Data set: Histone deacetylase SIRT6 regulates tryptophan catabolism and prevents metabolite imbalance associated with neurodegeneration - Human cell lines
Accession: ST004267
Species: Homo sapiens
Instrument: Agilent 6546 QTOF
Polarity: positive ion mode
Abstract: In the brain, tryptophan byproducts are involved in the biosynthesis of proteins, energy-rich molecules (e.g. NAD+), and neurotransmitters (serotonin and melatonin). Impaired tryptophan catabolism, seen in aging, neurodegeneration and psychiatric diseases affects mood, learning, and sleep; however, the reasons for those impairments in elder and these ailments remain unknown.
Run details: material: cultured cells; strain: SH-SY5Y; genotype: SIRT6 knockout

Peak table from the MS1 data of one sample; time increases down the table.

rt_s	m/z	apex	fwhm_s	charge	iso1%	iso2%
69	263.244	1.4e5	5	1	16	-
69	93.602	8.6e4	9	-	-	-
69	178.120	2.3e4	8	-	-	-
69	58.065	2.0e4	13	-	-	-
69	136.602	1.9e4	8	-	-	-
69	102.617	1.9e4	10	-	-	-
71	112.112	1.0e5	14	1	9	-
71	245.233	5.3e4	6	-	-	-
71	145.049	4.4e4	14	-	-	-
71	149.988	4.1e4	6	1	15	-
71	145.607	2.6e4	11	-	-	-
71	140.951	2.5e4	6	-	-	-
71	377.676	2.4e4	5	-	-	-
71	85.028	2.4e4	13	-	-	-
71	154.612	2.3e4	6	-	-	-
71	85.088	2.0e4	13	-	-	-
71	172.181	1.8e4	13	-	-	-
71	306.138	1.8e4	5	-	-	-
71	173.448	1.7e4	6	-	-	-
71	86.594	1.6e4	11	-	-	-
72	300.645	1.3e5	13	2	28	-
72	291.639	4.1e4	13	2	25	-
72	109.597	4.1e4	11	-	-	-
72	335.461	2.5e4	9	-	-	-
72	458.702	2.2e4	6	2	42	-
73	141.006	4.5e4	9	-	-	-
73	180.990	3.4e4	9	-	-	-
73	355.974	2.6e4	9	2	39	-
73	143.003	2.1e4	9	-	-	-
73	98.034	1.7e4	9	-	-	-
74	82.537	1.2e5	10	-	-	-
74	62.024	8.0e4	9	-	-	-
74	296.965	7.1e4	6	1	24	22
74	51.985	5.9e4	9	-	-	-
74	149.953	5.2e4	8	-	-	-
74	190.979	5.1e4	8	-	-	-
74	82.014	5.0e4	9	-	-	-
74	97.969	3.5e4	8	-	-	-
74	354.128	3.5e4	9	2	48	-
74	151.950	3.3e4	6	-	-	-
